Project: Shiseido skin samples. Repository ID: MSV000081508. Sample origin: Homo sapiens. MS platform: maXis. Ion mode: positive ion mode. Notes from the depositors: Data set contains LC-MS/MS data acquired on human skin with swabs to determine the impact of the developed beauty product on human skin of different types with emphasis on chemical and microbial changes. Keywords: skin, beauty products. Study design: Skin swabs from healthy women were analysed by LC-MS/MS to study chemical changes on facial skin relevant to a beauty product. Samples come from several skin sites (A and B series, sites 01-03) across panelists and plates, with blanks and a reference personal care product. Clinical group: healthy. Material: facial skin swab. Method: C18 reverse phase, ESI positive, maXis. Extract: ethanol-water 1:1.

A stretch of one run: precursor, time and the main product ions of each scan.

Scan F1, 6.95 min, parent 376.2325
376.228; 100 / 373.727; 14 / 368.684; 18 / 358.198; 18 / 337.119; 15 / 308.182; 22 / 301.176; 21 / 290.894; 28 / 289.826; 15 / 283.262; 24 / 263.095; 17 / 257.122; 16 / 251.156; 17 / 237.066; 19 / 233.062; 16 / 219.054; 22 / 207.054; 21 / 204.078; 19

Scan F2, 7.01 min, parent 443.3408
443.335; 100 / 419.237; 2 / 419.045; 2 / 390.815; 3 / 359.402; 2 / 347.314; 2 / 345.205; 2 / 329.844; 2 / 309.851; 2 / 307.272; 2 / 285.105; 2 / 283.261; 3 / 270.117; 2 / 262.921; 2 / 250.107; 2 / 183.132; 2 / 174.071; 2 / 133.088; 2

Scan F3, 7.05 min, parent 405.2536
405.250; 100 / 403.258; 10 / 388.890; 15 / 371.251; 10 / 365.139; 14 / 351.130; 19 / 317.186; 11 / 284.271; 14 / 283.280; 11 / 281.180; 10 / 267.072; 14 / 236.128; 10 / 233.075; 10 / 225.063; 13 / 223.931; 16 / 219.051; 13 / 211.092; 16 / 189.082; 13

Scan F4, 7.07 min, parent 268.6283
266.948; 44 / 266.117; 52 / 257.115; 100 / 256.086; 63 / 254.071; 66 / 250.938; 63 / 250.901; 44 / 248.110; 52 / 246.113; 52 / 238.076; 90 / 236.208; 54 / 228.180; 61 / 226.076; 60 / 202.053; 60 / 202.011; 51 / 195.099; 58 / 195.056; 60 / 169.039; 48

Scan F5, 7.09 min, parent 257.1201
254.065; 100 / 250.045; 41 / 248.148; 21 / 243.045; 28 / 241.150; 44 / 237.105; 42 / 226.039; 22 / 221.154; 32 / 221.075; 40 / 221.034; 27 / 220.064; 46 / 206.065; 30 / 196.870; 26 / 177.052; 35 / 151.156; 27 / 137.970; 22 / 112.991; 26 / 107.086; 25

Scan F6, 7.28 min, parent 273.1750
273.171; 100 / 263.080; 16 / 262.923; 6 / 252.928; 6 / 252.034; 5 / 251.155; 5 / 241.951; 5 / 239.074; 6 / 221.153; 6 / 219.057; 12 / 207.057; 10 / 193.039; 4 / 181.035; 4 / 178.010; 5 / 163.026; 4 / 154.058; 94 / 141.049; 7 / 132.043; 5

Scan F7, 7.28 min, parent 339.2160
339.213; 100 / 321.043; 3 / 319.204; 3 / 308.113; 6 / 307.108; 4 / 285.267; 3 / 283.264; 18 / 264.164; 4 / 263.083; 14 / 220.098; 24 / 219.056; 5 / 211.092; 3 / 208.060; 3 / 207.052; 3 / 198.079; 3 / 175.028; 4 / 167.064; 11 / 154.059; 3

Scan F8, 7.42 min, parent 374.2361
374.233; 100 / 353.226; 5 / 352.138; 10 / 351.135; 10 / 310.275; 8 / 309.281; 29 / 307.104; 15 / 281.085; 6 / 277.090; 7 / 263.080; 15 / 242.108; 27 / 233.100; 12 / 233.075; 9 / 219.053; 7 / 198.083; 8 / 189.075; 8 / 189.031; 7 / 176.070; 9

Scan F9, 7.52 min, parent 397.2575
397.253; 100 / 395.164; 3 / 375.736; 4 / 351.135; 6 / 311.297; 10 / 307.105; 8 / 289.096; 3 / 264.124; 12 / 255.116; 8 / 242.103; 4 / 237.061; 3 / 233.106; 8 / 233.071; 5 / 221.138; 3 / 189.077; 7 / 189.044; 5 / 167.066; 5 / 149.031; 3

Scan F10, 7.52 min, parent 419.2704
419.265; 100 / 396.242; 2 / 311.295; 17 / 307.107; 5 / 286.133; 5 / 277.131; 8 / 277.100; 4 / 263.078; 2 / 251.077; 3 / 233.108; 7 / 233.071; 3 / 220.102; 3 / 211.089; 5 / 207.063; 3 / 189.080; 5 / 189.051; 4 / 168.069; 3 / 167.062; 4

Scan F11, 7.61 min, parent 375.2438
375.240; 100 / 351.134; 4 / 333.128; 3 / 331.220; 2 / 312.300; 3 / 311.297; 13 / 307.104; 3 / 300.697; 2 / 277.096; 2 / 263.079; 8 / 245.065; 3 / 243.121; 3 / 242.110; 14 / 233.109; 3 / 211.089; 5 / 207.052; 4 / 172.119; 2 / 167.065; 7

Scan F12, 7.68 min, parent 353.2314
351.136; 77 / 312.290; 40 / 311.296; 65 / 309.202; 18 / 307.105; 39 / 289.087; 28 / 277.104; 30 / 264.082; 23 / 263.083; 85 / 245.068; 19 / 237.063; 27 / 233.074; 37 / 220.096; 100 / 219.057; 24 / 211.091; 49 / 189.041; 35 / 167.067; 39 / 145.048; 17

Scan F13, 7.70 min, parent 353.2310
353.228; 100 / 351.131; 16 / 335.129; 3 / 313.312; 4 / 311.297; 19 / 308.110; 4 / 307.103; 13 / 290.111; 3 / 289.098; 5 / 263.079; 9 / 233.070; 4 / 220.098; 15 / 219.055; 8 / 211.092; 10 / 207.054; 4 / 189.077; 12 / 189.045; 4 / 154.055; 3

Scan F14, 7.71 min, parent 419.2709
419.268; 100 / 311.297; 12 / 307.108; 6 / 289.098; 4 / 286.137; 12 / 277.129; 13 / 264.117; 4 / 263.077; 6 / 255.117; 13 / 239.072; 4 / 234.114; 7 / 233.103; 11 / 233.071; 3 / 220.061; 3 / 211.091; 5 / 207.051; 4 / 189.079; 5 / 189.045; 5

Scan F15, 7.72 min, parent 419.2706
419.267; 100 / 395.151; 3 / 351.133; 4 / 333.121; 4 / 312.301; 9 / 311.295; 16 / 277.135; 6 / 255.120; 6 / 251.078; 7 / 237.076; 4 / 233.105; 19 / 233.072; 6 / 220.095; 3 / 211.094; 16 / 189.078; 5 / 181.084; 3 / 167.063; 4 / 161.066; 4

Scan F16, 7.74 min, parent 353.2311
353.226; 100 / 351.131; 7 / 331.308; 5 / 312.298; 12 / 311.292; 21 / 307.106; 14 / 289.097; 5 / 263.080; 8 / 237.065; 5 / 220.095; 9 / 211.089; 7 / 207.052; 7 / 198.088; 2 / 189.080; 10 / 189.045; 8 / 167.065; 18 / 154.059; 2 / 139.051; 3

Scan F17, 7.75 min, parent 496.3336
496.328; 100 / 493.332; 6 / 485.330; 8 / 468.838; 6 / 455.229; 6 / 442.765; 6 / 390.258; 6 / 388.282; 7 / 377.234; 6 / 313.301; 6 / 311.870; 7 / 305.159; 7 / 245.034; 6 / 240.105; 6 / 210.133; 6 / 177.114; 8 / 133.112; 10 / 113.131; 6

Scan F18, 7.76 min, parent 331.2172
331.215; 100 / 311.288; 14 / 307.116; 16 / 294.168; 6 / 281.081; 5 / 278.201; 5 / 263.078; 36 / 251.086; 7 / 237.062; 6 / 219.060; 8 / 207.054; 8 / 199.085; 6 / 198.084; 37 / 193.045; 5 / 189.081; 8 / 176.066; 6 / 145.050; 6 / 81.066; 5

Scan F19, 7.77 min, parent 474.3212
474.318; 100 / 472.310; 6 / 472.273; 8 / 472.181; 6 / 471.802; 10 / 471.294; 5 / 464.344; 8 / 438.357; 4 / 437.256; 6 / 383.304; 10 / 380.225; 7 / 353.228; 8 / 311.303; 7 / 309.204; 10 / 261.113; 5 / 217.147; 6 / 166.109; 6 / 147.122; 9

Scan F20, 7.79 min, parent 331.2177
331.214; 100 / 312.296; 5 / 311.295; 22 / 309.200; 4 / 307.110; 11 / 278.208; 3 / 263.078; 8 / 245.072; 3 / 238.075; 3 / 219.055; 6 / 198.084; 16 / 193.035; 3 / 189.050; 3 / 181.035; 3 / 171.034; 5 / 159.030; 3 / 154.061; 7 / 97.104; 3

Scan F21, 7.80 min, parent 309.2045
307.143; 9 / 307.110; 29 / 277.136; 10 / 263.121; 11 / 263.079; 21 / 237.067; 12 / 233.063; 8 / 232.137; 9 / 219.052; 14 / 207.051; 24 / 189.037; 11 / 184.172; 8 / 177.065; 8 / 176.070; 100 / 168.070; 11 / 167.062; 8 / 145.053; 11 / 95.087; 8

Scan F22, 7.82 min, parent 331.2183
331.215; 100 / 312.292; 15 / 311.292; 26 / 307.111; 24 / 289.089; 8 / 264.091; 7 / 263.095; 15 / 237.065; 21 / 233.063; 8 / 231.050; 7 / 201.049; 11 / 198.083; 31 / 189.039; 7 / 176.068; 11 / 175.024; 12 / 167.176; 7 / 167.061; 22 / 151.103; 8

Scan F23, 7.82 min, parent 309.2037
309.199; 100 / 307.261; 7 / 307.101; 25 / 293.297; 15 / 279.221; 8 / 275.265; 8 / 272.874; 11 / 263.081; 8 / 212.863; 7 / 193.048; 5 / 183.953; 10 / 178.064; 9 / 176.069; 54 / 167.073; 9 / 154.058; 6 / 128.104; 9 / 111.117; 18 / 111.081; 7

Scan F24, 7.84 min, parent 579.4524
579.446; 16 / 313.298; 5 / 313.222; 4 / 312.298; 22 / 311.294; 100 / 310.293; 5 / 310.029; 3

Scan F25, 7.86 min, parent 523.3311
523.323; 100 / 520.433; 3 / 506.822; 3 / 498.513; 3 / 484.734; 3 / 464.306; 8 / 463.298; 14 / 449.331; 3 / 434.267; 4 / 365.257; 6 / 326.160; 4 / 229.200; 3 / 217.051; 3 / 215.984; 3 / 201.126; 3 / 182.054; 3 / 145.099; 3 / 95.083; 3

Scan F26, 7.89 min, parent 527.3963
527.393; 100 / 525.375; 24 / 524.427; 2 / 524.348; 1 / 524.317; 1 / 462.806; 1 / 445.264; 2 / 407.343; 2 / 359.191; 1 / 351.896; 2 / 314.305; 1 / 309.274; 1 / 277.233; 1 / 274.933; 1 / 231.113; 1 / 179.017; 1 / 175.147; 1 / 170.113; 1

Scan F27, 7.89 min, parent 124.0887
124.087; 100 / 105.953; 16

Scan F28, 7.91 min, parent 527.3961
527.393; 100 / 525.377; 27 / 507.373; 1 / 487.375; 1 / 462.818; 2 / 421.205; 1 / 395.105; 1 / 372.209; 1 / 339.083; 2 / 327.836; 1 / 315.137; 1 / 311.301; 2 / 274.897; 2 / 270.167; 1 / 255.144; 1 / 249.182; 1 / 243.120; 1 / 241.102; 1

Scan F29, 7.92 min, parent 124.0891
124.115; 5 / 124.088; 100 / 123.093; 34 / 123.056; 10

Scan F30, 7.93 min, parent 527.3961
527.393; 100 / 525.374; 30 / 524.637; 2 / 524.328; 2 / 508.434; 1 / 507.434; 2 / 498.497; 1 / 492.381; 1 / 491.391; 1 / 469.823; 1 / 453.311; 1 / 426.332; 1 / 355.057; 2 / 335.289; 1 / 314.315; 2 / 313.299; 1 / 267.232; 1 / 177.108; 1

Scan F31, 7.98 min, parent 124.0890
124.120; 9 / 124.089; 100 / 124.035; 10 / 123.093; 38

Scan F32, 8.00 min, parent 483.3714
483.366; 100 / 481.826; 1 / 481.340; 2 / 480.809; 1 / 464.411; 1 / 447.126; 1 / 437.249; 1 / 419.342; 1 / 383.075; 1 / 256.885; 1 / 239.235; 1 / 215.124; 1 / 81.073; 2

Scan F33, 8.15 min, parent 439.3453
437.237; 87 / 437.192; 61 / 436.793; 100 / 436.246; 49 / 408.869; 37 / 402.105; 11 / 394.312; 20 / 322.818; 53 / 313.250; 87 / 254.873; 85 / 162.907; 47 / 141.139; 28

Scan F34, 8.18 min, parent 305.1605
305.160; 100 / 286.317; 8 / 209.989; 8 / 109.102; 7

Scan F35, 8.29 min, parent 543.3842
541.421; 98 / 540.388; 89 / 509.419; 56 / 481.756; 59 / 477.808; 48 / 473.320; 61 / 454.798; 55 / 404.378; 66 / 379.113; 59 / 309.282; 100 / 299.132; 57 / 287.180; 46 / 271.167; 66 / 253.196; 86 / 243.847; 78 / 207.053; 62 / 199.098; 63 / 184.891; 67

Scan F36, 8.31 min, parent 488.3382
488.332; 100 / 485.374; 5 / 485.292; 4 / 478.356; 5 / 477.330; 6 / 437.890; 5 / 437.237; 5 / 421.235; 4 / 420.222; 4 / 351.189; 5 / 341.335; 5 / 243.120; 5 / 240.910; 4 / 233.111; 7 / 215.129; 5 / 189.090; 5 / 164.002; 5 / 99.118; 6

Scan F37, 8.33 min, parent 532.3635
532.359; 100 / 530.030; 9 / 529.366; 22 / 493.525; 7 / 492.988; 19 / 488.891; 13 / 488.318; 34 / 458.137; 29 / 447.805; 24 / 422.812; 19 / 399.842; 38 / 383.320; 29 / 360.770; 38 / 337.307; 28 / 311.304; 23 / 174.126; 31 / 146.091; 13 / 99.120; 32

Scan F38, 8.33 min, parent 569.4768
569.473; 100 / 567.470; 14 / 567.424; 11 / 567.002; 22 / 557.313; 17 / 553.412; 11 / 549.499; 16 / 532.370; 12 / 508.827; 18 / 482.335; 12 / 471.325; 11 / 460.819; 16 / 459.834; 14 / 443.787; 12 / 429.320; 11 / 345.847; 14 / 313.268; 11 / 263.257; 22

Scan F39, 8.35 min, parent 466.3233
466.321; 100 / 464.548; 3 / 463.812; 6 / 439.239; 12 / 428.858; 6 / 422.797; 7 / 419.382; 4 / 330.139; 2 / 329.190; 8 / 301.876; 3 / 276.159; 14 / 182.083; 8

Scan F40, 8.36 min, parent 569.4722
569.469; 100 / 566.668; 11 / 534.720; 10 / 531.500; 13 / 506.832; 11 / 460.824; 12 / 411.325; 10 / 399.841; 12 / 385.681; 14 / 342.772; 13 / 331.172; 14 / 325.310; 10 / 301.142; 12 / 300.885; 9 / 257.852; 11 / 239.053; 13 / 207.153; 9 / 199.092; 10

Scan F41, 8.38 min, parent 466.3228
463.345; 33 / 455.319; 57 / 451.373; 30 / 440.801; 33 / 437.235; 100 / 418.824; 29 / 411.839; 21 / 410.814; 33 / 401.816; 30 / 368.222; 29 / 360.856; 64 / 357.804; 23 / 352.417; 11 / 352.382; 9 / 342.209; 10 / 213.146; 26

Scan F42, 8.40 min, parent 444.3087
444.304; 100 / 425.362; 14 / 360.849; 17 / 345.182; 13 / 287.020; 18 / 242.848; 17 / 221.139; 17 / 180.113; 21

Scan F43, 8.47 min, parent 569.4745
534.694; 67 / 518.849; 79 / 508.217; 53 / 506.816; 55 / 490.050; 56 / 478.813; 63 / 461.860; 83 / 436.848; 58 / 426.132; 53 / 357.270; 83 / 322.862; 54 / 311.311; 100 / 300.888; 58 / 283.279; 56 / 282.283; 79 / 190.903; 58 / 159.120; 72 / 113.131; 66

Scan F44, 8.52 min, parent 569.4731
569.469; 100 / 567.422; 20 / 565.585; 17 / 555.434; 11 / 550.867; 13 / 460.811; 17 / 431.783; 17 / 382.835; 11 / 351.216; 14 / 342.971; 13 / 328.998; 14 / 311.260; 9 / 310.306; 14 / 310.268; 17 / 302.873; 14 / 253.881; 15 / 177.108; 9 / 159.141; 13

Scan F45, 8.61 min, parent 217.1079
217.105; 100 / 200.926; 2 / 200.137; 10 / 90.996; 2 / 90.972; 2 / 80.948; 7

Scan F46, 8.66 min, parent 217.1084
217.105; 100 / 200.918; 8

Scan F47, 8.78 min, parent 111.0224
108.536; 100 / 108.521; 44 / 99.513; 62

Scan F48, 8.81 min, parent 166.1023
166.102; 70 / 125.082; 25 / 125.069; 22 / 124.084; 100 / 121.968; 17

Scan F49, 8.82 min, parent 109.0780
109.079; 100 / 94.335; 5

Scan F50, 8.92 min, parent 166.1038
166.098; 100 / 165.142; 11 / 165.114; 14

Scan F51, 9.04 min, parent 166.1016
149.081; 100

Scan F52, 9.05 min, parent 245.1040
245.103; 100 / 199.120; 25 / 107.964; 22

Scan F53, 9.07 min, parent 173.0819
173.079; 100 / 146.059; 27

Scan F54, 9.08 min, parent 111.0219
111.094; 100 / 111.075; 55 / 111.056; 34 / 110.072; 36

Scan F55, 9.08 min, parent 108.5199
108.082; 100 / 108.058; 31

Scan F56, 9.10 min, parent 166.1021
125.081; 100 / 80.947; 83

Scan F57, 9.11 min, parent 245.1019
245.139; 50 / 245.102; 100 / 244.206; 15

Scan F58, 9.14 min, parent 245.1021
245.100; 100 / 218.045; 3 / 187.125; 9 / 124.085; 27 / 107.966; 23

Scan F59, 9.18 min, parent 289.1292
289.126; 100 / 287.117; 10 / 262.832; 9 / 248.137; 5 / 228.163; 11 / 219.056; 12

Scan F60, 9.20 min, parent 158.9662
90.976; 100

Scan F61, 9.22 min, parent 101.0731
101.071; 100 / 100.115; 17

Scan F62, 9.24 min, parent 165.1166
165.116; 100 / 149.084; 30 / 124.088; 98 / 107.057; 31

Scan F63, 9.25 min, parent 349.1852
349.183; 100 / 347.188; 7 / 283.880; 8 / 190.914; 13

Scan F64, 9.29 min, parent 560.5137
557.431; 49 / 468.834; 63 / 420.858; 69 / 400.835; 65 / 398.876; 41 / 381.856; 39 / 353.255; 50 / 349.896; 60 / 334.276; 57 / 312.288; 100 / 310.897; 40 / 308.894; 83 / 300.872; 59 / 295.251; 41 / 286.814; 53 / 286.238; 69 / 282.277; 52 / 240.922; 92

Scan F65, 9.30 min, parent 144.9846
131.963; 12 / 121.967; 100 / 105.955; 6

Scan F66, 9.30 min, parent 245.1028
245.099; 100 / 206.901; 15 / 185.999; 15 / 176.060; 12 / 107.967; 14 / 90.977; 17

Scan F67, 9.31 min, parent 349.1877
347.294; 55 / 347.259; 100 / 301.884; 60

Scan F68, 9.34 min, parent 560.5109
560.506; 100 / 558.607; 13 / 558.481; 7 / 558.397; 9 / 557.440; 7 / 470.834; 8 / 450.847; 7 / 448.813; 8 / 421.874; 8 / 398.873; 12 / 342.307; 7 / 334.266; 17 / 325.239; 8 / 313.290; 12 / 312.291; 21 / 258.887; 9 / 240.928; 9 / 159.044; 8

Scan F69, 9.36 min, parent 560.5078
560.504; 100 / 558.475; 5 / 558.403; 9 / 444.884; 5 / 402.824; 6 / 393.120; 5 / 388.812; 5 / 362.920; 5 / 342.843; 5 / 334.278; 9 / 322.847; 5 / 313.303; 9 / 312.289; 24 / 282.910; 5 / 264.270; 5 / 226.256; 7 / 222.949; 6 / 107.087; 7

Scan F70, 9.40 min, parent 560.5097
558.997; 63 / 558.447; 58 / 511.115; 47 / 498.809; 45 / 494.785; 42 / 400.828; 65 / 382.830; 42 / 376.887; 65 / 368.327; 56 / 334.279; 84 / 313.297; 46 / 312.290; 100 / 300.893; 44 / 297.105; 41 / 216.097; 45 / 210.147; 58 / 158.965; 66 / 122.099; 63

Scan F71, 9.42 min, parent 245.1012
245.101; 100 / 124.087; 5 / 107.968; 29 / 90.977; 15

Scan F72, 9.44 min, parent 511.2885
511.292; 20 / 509.243; 9 / 496.375; 6 / 495.380; 6 / 469.379; 11 / 467.098; 6 / 443.160; 6 / 420.817; 6 / 379.842; 10 / 287.172; 12 / 275.135; 9 / 175.146; 8 / 161.940; 10 / 160.950; 13 / 142.937; 100

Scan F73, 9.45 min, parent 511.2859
469.397; 20 / 420.759; 21 / 378.819; 13 / 378.189; 10 / 369.349; 7 / 330.941; 13 / 323.846; 21 / 312.998; 11 / 287.830; 8 / 275.952; 13 / 272.972; 12 / 269.191; 11 / 190.901; 11 / 160.949; 33 / 142.937; 100

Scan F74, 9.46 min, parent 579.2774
577.482; 6 / 576.879; 9 / 551.879; 8 / 516.775; 8 / 511.273; 7 / 501.802; 7 / 463.736; 8 / 409.245; 6 / 378.893; 6 / 299.213; 9 / 292.294; 6 / 285.137; 9 / 256.888; 7 / 216.934; 6 / 210.928; 25 / 164.920; 100 / 142.941; 10 / 85.107; 10
